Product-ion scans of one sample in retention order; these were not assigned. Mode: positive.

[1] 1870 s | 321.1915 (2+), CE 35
312.857	100
263.141	22
379.276	20
380.362	5
298.499	4
362.365	4
494.368	3
290.027	3
361.345	3
264.243	3
313.853	2
513.417	2

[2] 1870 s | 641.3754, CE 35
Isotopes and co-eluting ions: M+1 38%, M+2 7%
379.297	100
361.336	44
382.257	31
400.277	23
364.351	18
362.331	9
623.537	8
597.438	7
263.199	7
235.059	6
343.354	6
351.316	6
513.262	6
251.173	6
221.156	5
523.308	4
458.388	4
591.693	4
224.229	4
606.433	2
605.504	2

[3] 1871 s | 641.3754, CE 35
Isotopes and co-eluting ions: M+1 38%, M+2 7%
379.350	100
361.384	37
382.256	30
400.257	25
380.339	23
362.330	20
364.299	16
383.316	8
513.337	8
623.480	7
401.354	7
365.388	6
251.144	6
263.167	6
235.271	6
343.319	5
624.507	5
221.106	5
344.346	4
606.184	4
351.400	4
523.308	3
363.446	3
233.164	2
458.455	2
476.471	2

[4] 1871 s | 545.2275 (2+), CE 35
496.463	100
847.371	25
646.437	20
413.278	17
487.632	13
536.516	11
346.183	8
749.395	8
444.094	7
719.281	7
243.127	7
848.456	6
647.498	5
527.363	5
942.358	5
300.086	4
422.787	4
528.308	3
345.378	3
385.109	3
844.560	2
215.090	2

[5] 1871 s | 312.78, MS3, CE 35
263.075	100
289.732	50
298.312	20
303.604	20
279.227	11
137.884	7
109.889	6
264.310	5
239.156	5
120.130	5
276.367	3

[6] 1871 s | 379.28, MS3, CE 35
361.316	100
362.331	29
221.181	25
351.365	15
251.104	13
343.351	7
242.232	5
224.251	3
231.165	3

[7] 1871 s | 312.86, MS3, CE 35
263.117	100
289.734	37
290.370	15
298.457	15
264.213	13
279.221	12
303.733	11
110.032	11
239.343	9
304.335	3
137.928	3
120.105	2

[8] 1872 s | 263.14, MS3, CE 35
217.225	100

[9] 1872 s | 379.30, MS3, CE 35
361.304	100
362.308	27
221.162	25
351.345	13
224.247	11
250.987	8
242.259	7
279.122	5
343.338	4
231.125	3
344.297	2

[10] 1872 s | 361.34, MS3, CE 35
343.291	100
233.141	63
344.272	19
225.233	4
316.454	3
326.415	3

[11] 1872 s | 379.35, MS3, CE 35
361.307	100
362.329	28
221.179	25
224.255	10
242.194	8
351.422	8
251.261	7
279.193	6
343.420	5
344.249	2

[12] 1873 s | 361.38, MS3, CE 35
343.306	100
233.153	60
344.250	27
345.366	7
327.354	5
234.151	5
316.408	4
231.257	3
207.157	3
326.201	3
276.271	3

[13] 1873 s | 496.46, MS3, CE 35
487.669	100
243.122	66
478.598	43
422.829	27
414.116	23
474.404	20
215.073	18
488.683	14
328.266	13
456.534	10
408.935	9
346.019	7
371.251	7
473.631	7
147.988	6
432.798	5
259.300	4
475.206	4
400.418	4
469.916	3
311.436	3
457.295	3
277.034	2
310.230	2
379.260	2
241.038	2
423.571	2

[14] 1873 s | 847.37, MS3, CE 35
749.515	100
730.990	8
700.474	5
731.626	5
732.488	3
621.397	3
473.395	3
829.110	2

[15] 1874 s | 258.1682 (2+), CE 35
249.563	100
288.262	82
228.082	77
241.174	24
200.122	15
401.394	4
175.169	3
481.547	2

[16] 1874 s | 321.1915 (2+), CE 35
312.875	100
379.290	22
263.148	21
362.295	6
380.360	5
494.428	4
264.229	4
298.249	4
513.371	3
361.338	3
477.294	3

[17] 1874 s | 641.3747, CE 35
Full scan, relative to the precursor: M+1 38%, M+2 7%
379.276	100
361.302	41
382.328	32
364.310	19
400.344	19
597.341	12
623.456	10
362.409	10
343.276	6
221.067	6
263.159	6
251.157	6
513.292	5
235.150	5
591.673	5
564.333	4
523.427	4
476.442	3
606.436	3
598.046	3
458.404	3
624.484	3
242.234	3
224.222	3
588.321	3
344.311	2

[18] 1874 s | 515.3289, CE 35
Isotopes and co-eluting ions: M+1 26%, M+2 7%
498.311	100
341.256	12
480.376	9
175.121	7
271.220	5
228.120	5
481.436	5
323.274	3
453.354	2
505.905	2

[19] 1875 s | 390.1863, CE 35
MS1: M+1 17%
372.170	100
354.136	7
132.059	7
259.122	6
241.026	5

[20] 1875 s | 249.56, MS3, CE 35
241.057	100
206.213	28
228.569	26
175.051	11
235.327	5
182.228	5
201.206	3
209.950	2

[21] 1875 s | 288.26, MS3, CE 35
271.185	100
175.031	38
270.185	23
156.067	15
229.248	13
253.200	12
228.243	8
157.066	8
158.137	6
254.215	3
211.295	2

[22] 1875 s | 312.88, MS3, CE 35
263.180	100
289.750	45
303.616	17
298.339	16
290.410	13
264.132	12
239.182	12
279.054	8
109.952	7
120.014	7
137.891	6
304.388	5
239.825	2

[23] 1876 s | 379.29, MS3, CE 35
361.305	100
362.262	40
221.091	29
343.342	17
251.145	11
351.378	11
242.178	9
279.088	8
224.123	7
231.072	3
344.512	3

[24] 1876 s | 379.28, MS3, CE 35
361.320	100
362.326	31
221.118	19
351.296	14
251.230	11
242.184	8
224.281	6
231.176	6
343.462	4
279.234	3

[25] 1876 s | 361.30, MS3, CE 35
343.343	100
233.289	46
344.436	18
231.190	5
276.135	3
209.296	3
326.453	3

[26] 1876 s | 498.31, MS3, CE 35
480.337	100
481.465	91
175.144	51
210.996	43
272.185	43
464.352	42
385.398	33
463.328	33
324.149	30
271.394	26
307.301	16
447.208	16
228.137	12
296.254	12
367.438	12
270.742	11
446.454	10
288.216	10
384.316	9
421.328	9
156.050	8
157.014	8
453.380	8
254.290	7
158.011	6
420.526	6
183.058	5
470.404	5

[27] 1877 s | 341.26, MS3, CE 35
323.253	100
324.206	75
228.053	16
282.133	16
200.308	3
225.839	2

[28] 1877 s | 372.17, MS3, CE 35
132.067	100
354.108	90
241.026	53
325.893	6

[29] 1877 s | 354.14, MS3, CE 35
308.234	100
336.078	83
326.072	73
243.183	25
325.368	10
253.203	9
196.833	7
249.702	6
132.105	5
262.036	5

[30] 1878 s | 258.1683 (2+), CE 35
249.567	100
288.279	77
228.136	70
241.148	29
200.143	16
401.403	5
175.149	2
481.395	2

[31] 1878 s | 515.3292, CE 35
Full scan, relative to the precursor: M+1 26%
498.415	100
341.350	14
497.387	12
175.116	9
271.140	7
481.322	7
480.460	7
228.154	4
323.262	3
506.000	3

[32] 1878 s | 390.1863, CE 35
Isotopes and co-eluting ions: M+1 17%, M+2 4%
372.112	100
132.010	9
259.036	8
354.158	7
241.044	5

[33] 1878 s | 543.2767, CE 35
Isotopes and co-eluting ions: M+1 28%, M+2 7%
373.230	100
226.150	3
396.140	2
509.360	2
481.030	2
525.300	2

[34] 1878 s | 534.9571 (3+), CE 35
768.445	100
384.964	98
707.344	63
669.401	48
835.450	44
769.460	40
418.416	37
377.108	32
249.093	31
680.605	30
671.445	30
613.887	27
550.171	24
677.988	24
614.664	21
485.361	20
672.208	18
558.470	14
678.602	14
670.189	14
576.440	14
708.401	13
616.542	13
738.367	12
653.489	12
505.277	12
459.312	11
448.895	11

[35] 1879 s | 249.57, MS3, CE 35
241.077	100
228.768	29
206.122	25
175.137	10
235.278	8
182.164	3
210.072	3
220.021	2
210.931	2

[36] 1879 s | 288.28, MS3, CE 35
271.211	100
175.010	45
270.207	29
253.192	18
157.027	10
156.032	8
229.223	8
158.072	6
254.207	3
114.950	3
228.342	3
242.128	2

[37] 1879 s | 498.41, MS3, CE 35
480.322	100
210.988	79
481.406	71
464.371	46
385.396	42
272.254	39
175.086	37
271.289	29
324.079	28
463.399	25
296.173	22
307.236	18
452.463	16
366.409	15
384.268	11
447.421	11
226.997	9
446.600	8
338.896	8
367.467	8
470.469	7
254.163	7
453.474	6
421.216	6
438.330	6
288.148	6
270.238	6
252.269	5

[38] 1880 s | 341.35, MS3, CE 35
323.253	100
324.183	92
282.228	19
227.931	19
200.227	7

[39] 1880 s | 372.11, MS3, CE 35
132.038	100
354.146	73
241.006	54
325.952	5
336.101	2

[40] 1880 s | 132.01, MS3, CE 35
85.997	100

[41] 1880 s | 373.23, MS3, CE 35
226.057	100
356.211	45
276.201	10
355.193	6
198.159	5
259.177	4
258.197	4

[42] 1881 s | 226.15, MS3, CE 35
198.064	100
209.204	49
69.947	42
181.187	32

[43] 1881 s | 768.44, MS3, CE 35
525.406	100
397.284	32
284.120	27
507.257	20
751.524	18
355.329	15
480.118	13
497.178	11
485.386	8
395.407	6
640.627	6
414.153	5
750.496	5
636.708	4
428.709	4
244.224	3
481.106	3
256.239	3
310.004	3
411.284	3
372.444	3
280.143	2
671.572	2
336.390	2
226.339	2

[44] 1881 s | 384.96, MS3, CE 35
284.181	100
244.318	64
367.468	28
256.210	23
285.151	14
226.088	13
125.037	9
169.933	8
328.274	6
355.545	3
101.456	3
147.179	2

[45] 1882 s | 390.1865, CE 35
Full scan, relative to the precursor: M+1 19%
372.112	100
131.973	8
259.039	7
354.075	6
240.998	4

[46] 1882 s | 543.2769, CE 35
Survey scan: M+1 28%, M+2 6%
373.211	100
226.088	3
396.254	3
525.331	2

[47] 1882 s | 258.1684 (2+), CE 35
249.548	100
288.224	78
228.146	69
241.154	27
200.149	14
401.419	4
175.111	3
341.200	2

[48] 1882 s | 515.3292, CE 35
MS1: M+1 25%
498.413	100
497.572	14
341.229	12
480.340	10
271.210	7
175.143	6
481.474	6
228.196	5
505.919	3
463.378	3
462.329	3
288.349	2

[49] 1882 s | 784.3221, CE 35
686.428	100
766.344	4
617.584	3
417.415	2

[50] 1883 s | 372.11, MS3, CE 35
131.960	100
354.171	78
241.047	48
325.910	9
336.285	3

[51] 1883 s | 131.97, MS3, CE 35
86.009	100

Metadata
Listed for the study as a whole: food metagenome, blank sample
Mass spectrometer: LTQ-FT (Thermo Fisher Scientific)
Sample: organism: food metagenome; food: Cheeses (processed)
Data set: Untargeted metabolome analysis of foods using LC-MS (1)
